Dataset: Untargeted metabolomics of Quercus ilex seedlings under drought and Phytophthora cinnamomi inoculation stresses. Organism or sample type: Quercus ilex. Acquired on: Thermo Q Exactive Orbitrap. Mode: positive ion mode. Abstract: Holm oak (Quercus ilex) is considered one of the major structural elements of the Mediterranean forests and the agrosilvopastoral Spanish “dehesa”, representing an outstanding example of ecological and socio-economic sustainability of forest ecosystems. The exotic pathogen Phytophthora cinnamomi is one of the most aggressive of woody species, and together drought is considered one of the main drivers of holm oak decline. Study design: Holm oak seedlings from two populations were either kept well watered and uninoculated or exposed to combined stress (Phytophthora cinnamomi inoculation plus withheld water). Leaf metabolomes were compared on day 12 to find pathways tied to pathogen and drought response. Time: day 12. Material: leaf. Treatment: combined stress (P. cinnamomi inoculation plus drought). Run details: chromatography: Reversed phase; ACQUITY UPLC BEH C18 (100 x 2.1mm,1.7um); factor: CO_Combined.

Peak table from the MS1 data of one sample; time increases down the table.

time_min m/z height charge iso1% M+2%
4.98 151.1115 5.1e6 1 12 -
4.98 181.0858 3.7e6 1 11 -
4.98 123.1166 3.3e6 1 10 -
4.98 531.2038 2.8e6 1 25 -
4.98 221.0780 1.4e6 - - -
4.98 169.1220 5.2e6 1 11 -
4.98 227.1248 4.0e6 1 11 -
4.98 133.1009 3.0e6 1 11 -
4.98 187.1325 2.6e6 1 14 -
4.99 395.1305 5.7e6 1 20 -
4.99 109.1010 3.3e6 1 10 -
4.99 428.1755 1.9e6 1 19 -
4.99 197.1170 9.0e6 1 12 -
4.99 219.0998 2.7e6 1 13 -
4.99 359.0754 2.3e6 1 25 -
4.99 515.1864 2.1e6 1 27 -
5.00 414.1962 1.5e6 - - -
5.00 242.1745 1.3e6 - - -
5.00 210.1097 3.5e6 1 10 -
5.00 170.1172 2.0e6 - - -
5.00 188.1277 1.3e6 - - -
5.01 257.1014 2.8e6 1 13 -
5.01 185.1169 2.4e6 1 11 -
5.01 297.0940 2.2e6 1 14 -
5.01 309.0962 1.5e6 1 18 -
5.02 225.1092 2.8e6 1 10 -
5.02 425.1410 1.6e6 1 18 -
5.02 313.0789 6.5e6 1 16 -
5.02 551.1861 1.5e6 1 27 -
5.04 458.2223 1.4e6 1 17 -
5.04 172.1328 6.6e6 1 10 -
5.04 194.1147 6.2e6 1 10 -
5.04 226.1409 3.9e6 1 11 -
5.04 211.0961 2.2e6 1 12 -
5.05 273.0752 6.1e6 1 17 -
5.05 193.0856 5.7e6 1 11 -
5.05 134.9962 5.0e6 - - -
5.05 417.1511 4.4e6 1 22 -
5.05 129.0543 3.4e6 - - -
5.05 125.0387 3.0e6 - - -
5.05 457.1096 2.1e6 1 20 -
5.05 209.0803 2.0e6 1 14 -
5.05 195.0649 2.0e6 1 11 -
5.05 412.1955 1.4e6 1 20 -
5.05 172.9782 1.3e6 - - -
5.05 149.0023 1.3e6 - - -
5.05 371.1668 2.0e6 - - -
5.06 267.1221 3.4e6 1 18 -
5.06 211.1299 1.9e6 - - -
5.06 557.1830 4.8e6 1 27 5
5.06 443.1667 4.3e6 1 27 -
5.06 317.1014 1.9e6 1 23 -
5.06 485.1620 1.4e6 1 21 -
5.07 481.0966 7.3e6 1 23 5
5.07 136.1198 4.0e6 - - -
5.07 503.0786 2.4e6 1 27 -
5.07 319.0441 1.9e6 1 17 -
5.07 267.1672 1.4e6 - - -
5.07 191.1426 1.3e6 - - -
5.07 505.1306 4.1e6 1 31 -
5.07 223.1323 2.8e6 1 16 -
5.07 213.1117 2.8e6 1 12 -
5.08 107.0852 7.9e6 1 8 -
5.08 244.1215 3.2e6 - - -
5.08 325.0729 2.2e6 - - -
5.08 324.0649 2.1e6 - - -
5.08 563.1538 1.5e6 1 38 -
5.08 270.2058 1.2e7 1 17 -
5.08 239.1637 1.1e7 1 13 -
5.08 121.1009 9.4e6 1 11 -
5.08 147.1165 9.2e6 1 11 -
5.08 471.2708 8.9e6 1 27 -
5.08 151.1478 5.4e6 1 12 -
5.08 151.0750 5.3e6 1 12 -
5.08 326.1631 4.4e6 2 37 -
5.08 105.0696 4.1e6 1 12 -
5.08 356.0909 2.9e6 1 19 -
5.08 263.1039 2.6e6 1 18 -
5.08 133.1009 2.4e6 - - -
5.08 341.1266 2.1e6 1 17 -
5.08 155.1063 2.0e6 - - -
5.08 214.0933 1.8e6 2 40 -
5.08 468.2623 1.8e6 2 67 -
5.08 411.2134 1.7e6 1 29 -
5.08 133.0645 1.6e6 - - -
5.08 296.1344 1.6e6 2 37 -
5.08 483.1822 1.6e6 1 21 -
5.08 141.0907 1.5e6 - - -
5.08 131.0852 1.4e6 - - -
5.08 137.1322 1.4e6 - - -
5.08 293.1226 1.2e6 - - -
5.08 139.0750 1.2e6 - - -
5.08 125.0958 1.2e6 - - -
5.09 317.1378 1.1e7 1 20 -
5.09 165.0906 6.0e6 1 12 -
5.09 85.0645 4.7e6 - - -
5.09 515.1879 4.3e6 1 32 -
5.09 356.1919 2.9e6 2 43 -
5.09 463.1941 2.2e6 1 33 -
5.09 325.1487 1.5e6 - - -
